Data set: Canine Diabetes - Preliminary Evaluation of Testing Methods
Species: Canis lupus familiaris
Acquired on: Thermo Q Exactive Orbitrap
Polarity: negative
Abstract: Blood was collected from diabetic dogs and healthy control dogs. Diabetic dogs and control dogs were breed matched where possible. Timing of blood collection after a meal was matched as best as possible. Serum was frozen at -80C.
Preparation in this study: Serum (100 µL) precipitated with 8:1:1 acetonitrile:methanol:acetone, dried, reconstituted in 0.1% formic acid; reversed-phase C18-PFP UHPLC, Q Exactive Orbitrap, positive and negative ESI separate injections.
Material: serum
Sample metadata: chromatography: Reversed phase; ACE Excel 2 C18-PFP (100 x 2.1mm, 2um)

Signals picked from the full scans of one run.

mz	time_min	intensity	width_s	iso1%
313.2383	13.88	6.9e4	4	-
166.0398	13.88	5.0e4	5	-
297.2431	13.90	7.0e4	4	-
167.0376	13.90	3.4e4	3	-
132.0565	13.90	3.4e4	16	-
433.1022	13.90	3.2e4	2	-
189.9314	13.91	1.7e5	189	-
626.2745	13.91	6.0e4	7	37
92.0830	13.91	4.7e4	6	-
232.9322	13.91	4.5e4	82	-
243.1964	13.91	4.5e4	3	-
622.3341	13.91	4.1e4	7	-
544.3164	13.91	3.3e4	4	-
387.2150	13.92	1.1e5	3	-
433.2361	13.94	3.7e4	15	-
466.2938	13.95	2.2e5	3	24
271.2277	13.95	4.3e4	3	-
552.3668	13.96	2.1e5	5	40
112.9987	13.96	1.3e5	13	-
328.9035	13.96	5.5e4	51	-
299.9190	13.96	3.9e4	49	-
290.8535	13.98	4.5e4	52	-
193.9326	13.98	3.3e4	25	-
116.9610	13.99	1.1e5	26	-
92.9285	13.99	4.2e4	61	-
592.3616	14.00	1.6e5	5	30
291.1601	14.00	7.0e4	10	22
119.9469	14.00	6.1e4	49	-
116.9635	14.02	1.0e5	12	-
99.9254	14.03	2.5e5	33	-
146.9658	14.03	8.4e4	49	-
117.0604	14.03	4.3e4	8	-
748.5701	14.05	6.5e4	62	-
116.7950	14.05	4.4e4	6	-
252.9032	14.06	6.4e4	52	-
208.8247	14.06	4.4e4	44	-
262.9112	14.07	5.6e4	61	-
694.2633	14.07	3.2e4	3	-
626.2763	14.09	1.7e5	5	42
622.3335	14.09	1.2e5	5	32
